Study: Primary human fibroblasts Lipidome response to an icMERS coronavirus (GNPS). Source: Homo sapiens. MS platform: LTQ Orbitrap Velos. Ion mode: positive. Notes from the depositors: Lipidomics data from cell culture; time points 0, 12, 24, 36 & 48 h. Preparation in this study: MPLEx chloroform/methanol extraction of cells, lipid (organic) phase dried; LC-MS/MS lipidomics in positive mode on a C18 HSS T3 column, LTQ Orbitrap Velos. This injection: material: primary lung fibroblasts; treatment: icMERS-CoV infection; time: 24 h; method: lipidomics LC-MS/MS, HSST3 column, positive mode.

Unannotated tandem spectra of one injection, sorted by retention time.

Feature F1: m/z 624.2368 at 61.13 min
strong (>30%): 149.0450 221.0844 225.0430 239.0949 295.1033 299.0620
medium (5-30%): 167.0555 281.0514 355.0701 369.1220

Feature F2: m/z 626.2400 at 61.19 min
strong (>30%): 149.0448 221.0842 223.0807 225.0430 227.0391 239.0947 241.0915 295.1032 299.0618
medium (5-30%): 222.0847

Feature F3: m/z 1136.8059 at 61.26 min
strong (>30%): 404.2134 526.4399 569.6145 813.4760 1021.0839 1046.2428 1062.9635 1093.1885 1119.1178 1119.7371

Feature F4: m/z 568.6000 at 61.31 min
strong (>30%): 267.3026 268.3071 550.6915
medium (5-30%): 269.2708 301.3244 328.4016 345.3916 522.7197 549.6859 551.6217

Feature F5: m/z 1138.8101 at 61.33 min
strong (>30%): 511.3748 512.2529 1026.2988 1027.1891 1079.9198 1095.1343 1100.8821 1104.1310 1121.0287
medium (5-30%): 575.4130

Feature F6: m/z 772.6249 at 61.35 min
strong (>30%): 183.9953 631.6951
medium (5-30%): 504.5249 712.6963 713.6545 754.8020
weak (<5%): 753.8527 755.8202

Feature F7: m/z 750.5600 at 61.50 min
strong (>30%): 184.0734
medium (5-30%): 185.0770 186.0778 626.5850
weak (<5%): 125.0001 146.9818

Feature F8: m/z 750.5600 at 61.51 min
strong (>30%): 184.0430 626.7013
medium (5-30%): 184.9944 364.3127 390.3653 609.6761 732.7499
weak (<5%): 387.2952 392.4261 732.0225

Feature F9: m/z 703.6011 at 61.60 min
strong (>30%): 184.0170 364.2995 647.5481 685.7274
medium (5-30%): 339.3878 340.3317 365.2628 643.7634 684.8682 686.7338

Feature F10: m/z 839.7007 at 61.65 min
strong (>30%): 184.0015 821.7994
medium (5-30%): 468.5714 654.7219 699.8528 700.8358 726.7880 762.6809 780.7950 792.7195

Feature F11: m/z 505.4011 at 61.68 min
strong (>30%): 487.4907
medium (5-30%): 137.0762 151.1069 165.1902 379.4501 407.4991 417.4034 449.4933 488.3904
weak (<5%): 445.4397

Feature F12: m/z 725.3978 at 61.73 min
strong (>30%): 333.3943 340.0810 708.4816
medium (5-30%): 707.6675
weak (<5%): 706.5446

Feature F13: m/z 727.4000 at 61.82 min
strong (>30%): 340.0800 351.4078 352.4317 353.4249 709.3829 710.4463
medium (5-30%): 335.4137 341.1098 342.1123 708.0208

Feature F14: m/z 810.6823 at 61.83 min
strong (>30%): 184.0733
medium (5-30%): 146.9818 605.5494 627.5920 751.5910 810.6743
weak (<5%): 124.9999 626.5836

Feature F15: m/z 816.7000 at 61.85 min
strong (>30%): 184.0508
medium (5-30%): 184.9928 186.0388 798.8137

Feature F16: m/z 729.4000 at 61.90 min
strong (>30%): 352.4065 353.4292 710.7936 711.6866 712.5155
medium (5-30%): 342.1326 343.1060 390.3005 612.7997 669.6877

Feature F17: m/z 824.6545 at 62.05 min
strong (>30%): 184.0641 683.7001 765.6849
weak (<5%): 806.8665

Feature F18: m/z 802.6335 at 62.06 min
strong (>30%): 184.0554 661.7355
medium (5-30%): 184.9172 660.8416 678.7642 759.6411 784.8350
weak (<5%): 742.6693

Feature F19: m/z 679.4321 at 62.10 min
strong (>30%): 511.2424
medium (5-30%): 184.0740 455.1772 495.2503 549.3154 566.3510 567.3618 605.3743 623.4801 661.6779

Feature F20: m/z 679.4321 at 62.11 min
strong (>30%): 567.3627 623.4606
medium (5-30%): 622.8287 661.6802
weak (<5%): 660.7133

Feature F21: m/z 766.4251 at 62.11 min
strong (>30%): 184.0734 264.2688
medium (5-30%): 236.2375 252.2690 282.2789 625.5150
weak (<5%): 133.0857 164.0083 588.6107

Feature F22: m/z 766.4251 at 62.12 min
strong (>30%): 264.2849 586.6880 604.7729 625.6090
medium (5-30%): 588.7858 707.7056 723.6165 748.0834 748.9167 749.6746

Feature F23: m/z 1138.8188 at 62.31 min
strong (>30%): 1120.5813 1121.3032
medium (5-30%): 413.1241 667.7745 836.9252 848.8606 1079.8011 1089.1505 1103.5085 1122.3602

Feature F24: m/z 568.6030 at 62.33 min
strong (>30%): 549.7166 550.7056
medium (5-30%): 267.2912 268.3005 296.3488 300.3613 312.3479 313.3554 532.6673 551.6886

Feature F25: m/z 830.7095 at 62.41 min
strong (>30%): 184.0733
medium (5-30%): 120.9661 125.0001 164.0083 185.0770 186.0776
weak (<5%): 146.9818

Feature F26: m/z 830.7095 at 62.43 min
strong (>30%): 668.7662 787.6156
medium (5-30%): 183.9955 645.7765 689.7776 770.8759 771.6230 812.9070 813.8217
weak (<5%): 707.7284

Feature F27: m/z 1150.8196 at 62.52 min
strong (>30%): 548.3934 646.7930 1133.1078
medium (5-30%): 349.3517 540.5096 860.2976 882.4788 1018.0789 1050.2462 1134.0924

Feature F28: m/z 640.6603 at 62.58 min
strong (>30%): 622.7794
medium (5-30%): 296.3430 454.5441 482.5562 496.6010 510.6219 524.6333 538.6683 552.6816 604.7859

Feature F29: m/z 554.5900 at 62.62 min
strong (>30%): 201.0869 537.6146
medium (5-30%): 173.0683 255.3067 501.6652 519.6058 535.7607 536.7076
weak (<5%): 219.0906 309.3034

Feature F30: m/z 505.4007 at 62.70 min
strong (>30%): 487.4868
medium (5-30%): 137.1220 151.1345 179.1218 323.2976 379.3971 393.4518 421.5075 469.5553 488.3947

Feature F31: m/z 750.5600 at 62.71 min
strong (>30%): 184.0733
medium (5-30%): 185.0769 186.0776 626.5848

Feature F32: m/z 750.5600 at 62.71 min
strong (>30%): 184.0124 626.6460
medium (5-30%): 184.9566 186.0836 364.2946 387.3072 390.3102 392.3325 731.9644 732.7365

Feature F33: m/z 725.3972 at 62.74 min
strong (>30%): 351.3918 708.2549
medium (5-30%): 333.3442 340.0263 364.3270 669.6127 706.9243
weak (<5%): 594.7024 627.6478 666.6228

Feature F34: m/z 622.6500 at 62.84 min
strong (>30%): 604.7509
medium (5-30%): 605.6916

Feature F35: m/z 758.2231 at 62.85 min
strong (>30%): 149.0451 184.0735 221.0845 225.0432 281.0515 299.0621 341.0182 355.0705 359.0291 415.0371

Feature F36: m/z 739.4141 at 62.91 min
strong (>30%): 365.3760 370.4265 722.5824
medium (5-30%): 340.0462 347.3640 608.7744 720.8711 721.8687
weak (<5%): 683.7217

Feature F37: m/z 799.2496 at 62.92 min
strong (>30%): 184.0733

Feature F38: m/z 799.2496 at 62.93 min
strong (>30%): 184.0702 659.7407 740.6938 741.6941 781.8828 782.9164
medium (5-30%): 739.6041 742.7437 756.6561 757.7520

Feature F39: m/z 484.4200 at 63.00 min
strong (>30%): 232.1697 484.4152
medium (5-30%): 465.5229
weak (<5%): 170.1905 226.2533 227.2564 255.2878 269.3035 297.3351 353.3976

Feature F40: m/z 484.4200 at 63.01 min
strong (>30%): 232.1923 465.6699
medium (5-30%): 233.1532 467.4850

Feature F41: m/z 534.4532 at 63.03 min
strong (>30%): 268.3142 516.6076
medium (5-30%): 284.3350 296.3636 474.5096 498.5827 499.5313 506.6940 515.5993 517.4907

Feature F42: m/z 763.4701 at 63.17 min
strong (>30%): 184.0735
medium (5-30%): 95.0857 125.0000 185.0772 186.0779 322.0144
weak (<5%): 97.1014 102.1281 109.1014 640.5996

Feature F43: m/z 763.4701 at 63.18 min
strong (>30%): 184.0123 390.3921 407.4629 408.4261 640.6959 747.5824
medium (5-30%): 185.0542 321.9995 389.4307 746.9448

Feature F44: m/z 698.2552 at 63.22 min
strong (>30%): 149.0451 221.0846 225.0432 239.0951 281.0515 295.1035 299.0622
medium (5-30%): 167.0557 355.0705 369.1224

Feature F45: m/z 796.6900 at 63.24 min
strong (>30%): 264.2690 265.2722
medium (5-30%): 184.0735 252.2688 253.2722 266.2754 282.2795 283.2827 618.6467 634.6412

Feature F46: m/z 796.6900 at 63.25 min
strong (>30%): 265.3128 615.8375 616.7601
medium (5-30%): 266.3001 614.8068 617.7187 618.7510 633.7631 634.7600
weak (<5%): 632.7710

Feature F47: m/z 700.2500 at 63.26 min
strong (>30%): 149.0452 221.0847 223.0812 225.0433 239.0952 295.1036 299.0622
medium (5-30%): 222.0852 227.0395 301.0595

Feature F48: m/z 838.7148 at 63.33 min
strong (>30%): 184.0735
medium (5-30%): 146.9819 655.6208
weak (<5%): 125.0001 654.6120

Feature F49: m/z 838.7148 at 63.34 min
strong (>30%): 779.7395
medium (5-30%): 184.0553 653.7131 655.7289 697.7136 761.6279 778.7584 791.7670 820.8589
weak (<5%): 780.6492

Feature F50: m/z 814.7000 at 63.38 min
strong (>30%): 184.0447 796.7904
medium (5-30%): 185.0177 629.7253 634.7517 673.7480
weak (<5%): 633.8992 652.8341 755.6760 797.7710

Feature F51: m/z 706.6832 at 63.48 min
strong (>30%): 184.0154 565.6331 579.4689 580.4618 630.7921 648.7240 687.7739 688.7322 689.7228
medium (5-30%): 671.7897

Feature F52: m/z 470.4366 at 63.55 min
strong (>30%): 470.5693
medium (5-30%): 469.6364

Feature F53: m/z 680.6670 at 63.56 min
strong (>30%): 622.7266 662.7504 663.7745
medium (5-30%): 383.3861 593.7035 604.7128 623.6052 624.5692 645.8812 661.7360

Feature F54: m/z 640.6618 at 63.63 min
strong (>30%): 622.7562
medium (5-30%): 296.3499 398.4581 412.4820 454.5184 468.5658 566.7026 580.7189 594.7343 606.7637

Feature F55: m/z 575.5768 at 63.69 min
strong (>30%): 252.2729 557.6555
medium (5-30%): 253.2195 309.2955 323.3152 351.3691 365.3594 393.4273 407.4019 449.4844

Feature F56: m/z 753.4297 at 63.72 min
strong (>30%): 361.3971 379.4302 736.3354
medium (5-30%): 340.0542 697.6316 735.0369
weak (<5%): 380.1820 392.3367

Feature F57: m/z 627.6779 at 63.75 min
strong (>30%): 496.5461
medium (5-30%): 132.1386 268.3006
weak (<5%): 240.2691 296.3318 478.5358

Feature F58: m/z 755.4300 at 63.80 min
strong (>30%): 361.4141 379.4419 381.4244 737.6918 738.5061
medium (5-30%): 340.0908 342.0754 624.8410 736.8510
weak (<5%): 341.0189

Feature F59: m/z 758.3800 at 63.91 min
strong (>30%): 184.0022 281.0808 420.3479 429.1875 503.1230 739.7860 740.7689
medium (5-30%): 340.9835 392.3277 698.6857

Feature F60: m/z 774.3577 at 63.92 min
strong (>30%): 184.0079 633.7271
medium (5-30%): 632.7023 755.8372 756.8121
weak (<5%): 184.8689 390.3474 714.7950 731.6324

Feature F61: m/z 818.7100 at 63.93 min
strong (>30%): 184.0736
medium (5-30%): 185.0772 186.0779
weak (<5%): 125.0001

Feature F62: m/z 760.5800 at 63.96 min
strong (>30%): 184.0701
medium (5-30%): 619.6847
weak (<5%): 281.0703 505.2294 742.7936

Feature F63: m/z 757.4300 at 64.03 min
strong (>30%): 380.4202 381.4496 697.7500 738.8157 739.7914 740.5731
medium (5-30%): 342.1121 379.3523 640.8029 698.6881

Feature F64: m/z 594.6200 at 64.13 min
strong (>30%): 267.3204 295.3338 309.3723 310.3851 576.7459
medium (5-30%): 239.2653 327.4056 328.4023 565.7275 577.6834

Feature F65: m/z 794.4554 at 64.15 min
strong (>30%): 184.0734 264.2687
medium (5-30%): 252.2687 282.2791 616.6392

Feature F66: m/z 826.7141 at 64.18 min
strong (>30%): 184.0126 685.7372 767.6665 783.7222 808.8578
medium (5-30%): 646.6999 766.6614 768.7736 782.8629 809.9091

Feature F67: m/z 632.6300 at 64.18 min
strong (>30%): 263.2567 632.6340
medium (5-30%): 262.2534 264.2581 266.2851 280.2638 281.2671 284.2953 614.6233
weak (<5%): 251.2563

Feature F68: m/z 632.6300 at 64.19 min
strong (>30%): 263.3276 613.8328 614.7701
medium (5-30%): 264.3123 601.8035 602.7557
weak (<5%): 280.3242 281.3169 284.3556 366.4372

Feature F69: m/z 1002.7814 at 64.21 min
strong (>30%): 984.8889
medium (5-30%): 603.4512 609.6398 642.6905 660.7777 695.6398 915.9657 917.8240 943.0844 985.9768

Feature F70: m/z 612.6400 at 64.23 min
strong (>30%): 262.2532
medium (5-30%): 115.0756 264.2688 357.0678
weak (<5%): 355.0704 356.0706

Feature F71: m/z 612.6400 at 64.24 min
strong (>30%): 262.2603 357.1024
medium (5-30%): 262.8783 355.1309 356.1370 368.4410 594.7655
weak (<5%): 579.1321 595.6462

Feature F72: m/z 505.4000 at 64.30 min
strong (>30%): 487.5487
medium (5-30%): 109.1004 151.1492 193.2041 281.2578 309.3257 431.4980 433.5229 473.5188 488.5420

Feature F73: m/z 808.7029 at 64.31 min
strong (>30%): 184.0735 264.2690 278.2845
medium (5-30%): 252.2689 266.2846 282.2796 296.2950 630.6558
weak (<5%): 250.2533 646.6503

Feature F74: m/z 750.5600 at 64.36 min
strong (>30%): 184.0374 364.3134 387.4312 390.3383 626.6781 732.7306
medium (5-30%): 185.0552 715.7787 731.7694 733.6678

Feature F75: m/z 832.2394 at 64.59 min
strong (>30%): 149.0451 221.0845 299.0622 355.0705
medium (5-30%): 184.0735 239.0950 281.0515 285.0100 359.0291 415.0370

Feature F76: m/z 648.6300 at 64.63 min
strong (>30%): 630.7147
medium (5-30%): 588.5449 592.5458 618.7560 631.6510
weak (<5%): 589.6997 590.7065 612.6719 616.7494 629.8342

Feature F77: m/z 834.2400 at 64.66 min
strong (>30%): 149.0449 184.0733 221.0843 239.0949 281.0515 299.0619 355.0699 356.0704 357.0675 359.0287

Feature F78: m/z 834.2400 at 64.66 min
strong (>30%): 355.1138 356.0925 357.1120
medium (5-30%): 281.0461 282.0148 283.0526 431.1085 503.1558 505.2612 817.2642

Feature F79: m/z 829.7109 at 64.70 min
strong (>30%): 184.0314 688.7462 811.8110
medium (5-30%): 687.7124
weak (<5%): 667.8032

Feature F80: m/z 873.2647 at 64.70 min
strong (>30%): 184.0735
medium (5-30%): 146.9819 185.0768 813.5778 814.5806
weak (<5%): 167.9785 689.5828 690.5847

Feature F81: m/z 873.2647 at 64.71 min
strong (>30%): 813.7098 814.7365 854.9626 855.8978
medium (5-30%): 599.6559 688.1394 688.8354 785.7543 812.9153 815.8468

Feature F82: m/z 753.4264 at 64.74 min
strong (>30%): 361.4200 379.4069 736.5315
medium (5-30%): 340.0602 392.4512 735.0010 735.7916
weak (<5%): 393.3568 696.7001 697.7552

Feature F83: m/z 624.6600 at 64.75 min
strong (>30%): 606.7861
medium (5-30%): 300.3406 588.7926 605.8148
weak (<5%): 607.8035

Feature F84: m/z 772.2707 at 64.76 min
strong (>30%): 149.0451 184.0735 221.0845 225.0431 239.0950 299.0621
medium (5-30%): 167.0556 281.0515 295.1034 355.0704

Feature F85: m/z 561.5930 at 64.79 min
strong (>30%): 543.6545
medium (5-30%): 351.3759 435.5125 477.6803 501.4389 503.5954 519.5445 525.6696 542.7170 544.6801

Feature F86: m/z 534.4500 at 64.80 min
strong (>30%): 515.6502 517.6806
medium (5-30%): 266.3179 474.5136 475.6718 478.6814 490.5912 492.6761 498.6620 499.5773

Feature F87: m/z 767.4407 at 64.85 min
strong (>30%): 393.4214 750.5427
medium (5-30%): 340.0451 626.6935 707.6600 711.7216 749.1459 749.8433
weak (<5%): 625.7737 710.7426

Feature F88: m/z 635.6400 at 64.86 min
strong (>30%): 635.6309
medium (5-30%): 95.0860 97.1015 109.1011 111.1174 123.1170 137.1334 184.0769 607.6634 617.6276

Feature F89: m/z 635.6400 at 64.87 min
strong (>30%): 617.6726 618.6760
medium (5-30%): 575.7089 576.8344 577.6271 579.7531 589.7783 599.7115 603.8419 607.8358

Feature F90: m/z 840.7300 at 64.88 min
strong (>30%): 184.0733 657.6328 781.6258
medium (5-30%): 146.9819 207.9982 656.6241 775.5455
weak (<5%): 185.0767 655.6317 780.6173

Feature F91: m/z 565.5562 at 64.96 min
strong (>30%): 281.2727 309.3318 536.6772 537.6549 546.6374 547.6263
medium (5-30%): 253.2077 291.3129 297.3347 327.3647

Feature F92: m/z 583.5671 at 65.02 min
strong (>30%): 565.7077 566.6682
medium (5-30%): 201.2104 229.2164 282.3057 527.5112 536.7287 537.6819 548.7819 564.8898

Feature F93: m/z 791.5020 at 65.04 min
strong (>30%): 418.5096 435.5040 436.5132 607.6934 668.8470 775.4209
medium (5-30%): 184.0754 322.0540 651.6906 774.1580

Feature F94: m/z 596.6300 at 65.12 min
strong (>30%): 201.0834 578.7753 579.6850
medium (5-30%): 268.2068 295.2827 296.2971 297.2643 324.3941 543.7118 561.7054

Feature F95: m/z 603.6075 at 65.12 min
strong (>30%): 95.0857 97.1013 109.1014 111.1171 123.1170 137.1326 165.1639 183.1380
medium (5-30%): 125.1326 585.6001

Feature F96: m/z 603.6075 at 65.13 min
strong (>30%): 585.6815
medium (5-30%): 393.4081 407.4481 421.4412 435.4480 449.4797 463.4686 477.5209 519.6010 567.6545

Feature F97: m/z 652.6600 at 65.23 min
strong (>30%): 324.3625 340.3576 352.3937 368.3890 634.6863
medium (5-30%): 296.3313 367.3772 606.6526 616.6765 633.6720

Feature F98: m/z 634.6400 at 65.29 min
strong (>30%): 264.2690 265.2722 266.2755
medium (5-30%): 252.2687 253.2722 282.2794 283.2827 284.2856 616.6335
weak (<5%): 268.3004

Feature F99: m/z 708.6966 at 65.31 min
strong (>30%): 632.7072 650.7928 651.6382 652.6414 673.8091 690.0929 690.9658 691.8320
medium (5-30%): 645.8295 653.6542

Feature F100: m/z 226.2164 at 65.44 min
strong (>30%): 86.0811 100.1271 150.1061 166.0975 167.1752
medium (5-30%): 141.1782 155.1364 168.1845 184.1091 208.2013

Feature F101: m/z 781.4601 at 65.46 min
strong (>30%): 389.4570 407.4910
medium (5-30%): 340.0648 763.8979 764.5498

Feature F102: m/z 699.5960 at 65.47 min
strong (>30%): 357.3133 429.3503 681.6273
medium (5-30%): 375.2816
weak (<5%): 269.2644 447.3651

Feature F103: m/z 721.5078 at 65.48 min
strong (>30%): 184.0735 397.2752
medium (5-30%): 347.2923
weak (<5%): 185.0771

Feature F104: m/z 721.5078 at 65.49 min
strong (>30%): 397.3425
medium (5-30%): 184.0850 702.8362 703.7849 704.8573

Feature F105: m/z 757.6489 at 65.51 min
strong (>30%): 672.7533 699.7384 739.8729
medium (5-30%): 626.8839 640.8171 645.6732 697.7809 698.6560 721.8789 738.9415

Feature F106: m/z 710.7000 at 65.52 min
strong (>30%): 652.7594 654.5663 655.6172 692.7548 693.7034
medium (5-30%): 634.6705 647.7606 653.6768 675.7675 691.7760

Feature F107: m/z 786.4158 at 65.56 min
strong (>30%): 184.0844 448.4482 767.9214 768.8502
medium (5-30%): 339.3580 392.3588 699.7307 725.9956 726.8198 769.6836

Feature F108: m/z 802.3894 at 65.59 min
strong (>30%): 184.0403 661.7266 783.8922 784.8397
medium (5-30%): 741.8744 742.8003
weak (<5%): 185.1293 743.7677 744.7610 759.7385

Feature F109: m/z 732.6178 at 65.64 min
strong (>30%): 120.9955 184.0733
medium (5-30%): 102.9850
weak (<5%): 124.9999

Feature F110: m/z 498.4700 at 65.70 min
strong (>30%): 498.4669
weak (<5%): 240.2690 268.3002 269.3038 297.3352 479.5389 483.4393

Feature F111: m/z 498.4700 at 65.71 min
strong (>30%): 479.6867

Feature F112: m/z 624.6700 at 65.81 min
strong (>30%): 300.3764 324.3832 606.8006
medium (5-30%): 267.3015 268.3130 323.4006 325.3794 357.3524 588.7542 605.8135

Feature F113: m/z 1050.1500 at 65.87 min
strong (>30%): 524.5768 525.5801 526.5837

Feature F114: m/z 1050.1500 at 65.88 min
strong (>30%): 524.8160 525.7120 526.6552

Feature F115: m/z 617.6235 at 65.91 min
strong (>30%): 599.6628
medium (5-30%): 309.2768 323.2721 337.2828 351.3983 365.3145 393.4083 407.3809 435.4665 449.4451

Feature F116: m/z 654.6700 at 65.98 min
strong (>30%): 636.6570
medium (5-30%): 266.2832 267.2878 284.2952 285.2979 286.3011 598.4461
weak (<5%): 369.3915 618.6491 635.6832

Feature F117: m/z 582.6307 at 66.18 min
strong (>30%): 564.0687 564.7753 565.6730
medium (5-30%): 298.3621 300.3211 326.3752 522.5390 527.5053 546.6124 547.6521

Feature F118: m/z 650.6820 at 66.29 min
strong (>30%): 632.7593
medium (5-30%): 324.3582 366.4167 382.4061 566.7480 604.7989 633.7672
weak (<5%): 364.4431 590.7186 614.8367
